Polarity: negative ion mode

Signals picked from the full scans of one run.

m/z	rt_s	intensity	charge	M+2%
174.879	1122	1.5e1	-	-
161.905	1122	9.1e0	-	-
347.790	1122	6.2e0	-	-
142.948	1122	5.2e0	-	-
101.948	1123	6.1e0	-	-
158.897	1124	9.1e0	-	-
218.872	1124	1.7e1	-	-
178.985	1124	1.4e1	-	-
100.936	1124	1.1e1	-	-
162.987	1125	1.7e1	-	-
172.884	1125	7.1e0	-	-
146.941	1125	2.8e1	-	-
137.014	1126	5.1e1	-	-
116.931	1126	2.5e1	-	-
164.901	1126	1.0e1	-	-
307.863	1127	2.2e1	-	-
190.882	1127	8.1e0	-	-
216.835	1127	6.3e0	-	-
129.885	1127	6.1e0	-	-
206.984	1127	1.9e1	-	-
159.899	1127	1.8e1	-	-
174.883	1127	1.4e1	-	-
105.938	1127	8.5e0	-	-
467.784	1127	7.1e0	-	-
162.989	1128	1.7e1	-	-
165.912	1128	6.1e0	-	-
174.952	1128	5.7e0	-	-
183.018	1129	2.2e1	-	-
160.897	1129	1.7e1	-	-
336.856	1129	8.1e0	-	-
206.976	1131	2.6e1	-	-
217.866	1131	2.6e1	-	-
178.989	1132	1.3e1	-	-
136.917	1133	7.1e0	-	-
101.942	1133	6.1e0	-	-
190.929	1133	2.7e1	-	-
103.924	1133	1.5e1	-	-
105.940	1134	6.1e0	-	-
334.797	1135	6.1e0	-	-
262.865	1136	2.0e1	-	-
117.940	1136	5.1e0	-	-
146.942	1136	2.8e1	-	-
615.740	1136	6.1e0	-	-
379.789	1136	5.8e0	-	-
263.871	1137	1.8e1	-	-
150.922	1137	9.1e0	-	-
158.897	1137	1.3e1	-	-
173.874	1138	2.2e1	-	-
178.984	1138	1.6e1	-	-
160.900	1138	1.2e1	-	-
190.935	1139	2.9e1	-	-
206.977	1139	2.3e1	-	-
218.874	1139	1.4e1	-	-
103.920	1141	1.4e1	-	-
164.898	1141	8.8e0	-	-
162.988	1142	1.3e1	-	-
159.897	1142	1.1e1	-	-
105.936	1142	9.3e0	-	-
217.864	1143	2.5e1	-	-
161.899	1143	9.1e0	-	-
190.871	1143	6.5e0	-	-
136.914	1144	7.1e0	-	-
190.931	1144	2.7e1	-	-
469.790	1144	1.5e1	1	-
162.894	1144	1.5e1	-	-
115.923	1144	5.1e0	-	-
116.933	1145	1.5e1	-	-
160.895	1146	1.8e1	-	-
173.879	1146	2.6e1	-	-
183.018	1147	1.4e1	-	-
190.934	1147	2.2e1	-	-
134.993	1148	1.8e1	-	-
178.985	1149	1.8e1	-	-
105.940	1149	9.1e0	-	-
217.868	1150	1.3e1	-	-
145.938	1151	1.5e1	-	-
160.903	1151	1.4e1	-	-
263.871	1151	1.6e1	-	-
159.897	1151	1.1e1	-	-
134.989	1152	1.9e1	-	-
183.016	1152	1.6e1	-	-
129.886	1152	6.3e0	-	-
178.980	1152	1.5e1	-	-
146.943	1153	2.5e1	-	-
118.995	1153	1.1e1	-	-
105.936	1153	7.7e0	-	-
156.900	1154	1.0e1	-	-
161.900	1154	7.1e0	-	-
159.900	1155	1.7e1	-	-
103.927	1155	1.1e1	-	-
173.874	1156	1.7e1	-	-
229.022	1156	1.0e1	-	-
136.920	1156	7.1e0	-	-
118.996	1157	1.5e1	-	-
160.901	1157	1.2e1	-	-
146.942	1158	2.1e1	-	-
164.902	1158	1.1e1	-	-
117.936	1158	5.1e0	-	-
100.939	1158	5.1e0	-	-
174.882	1159	1.4e1	-	-
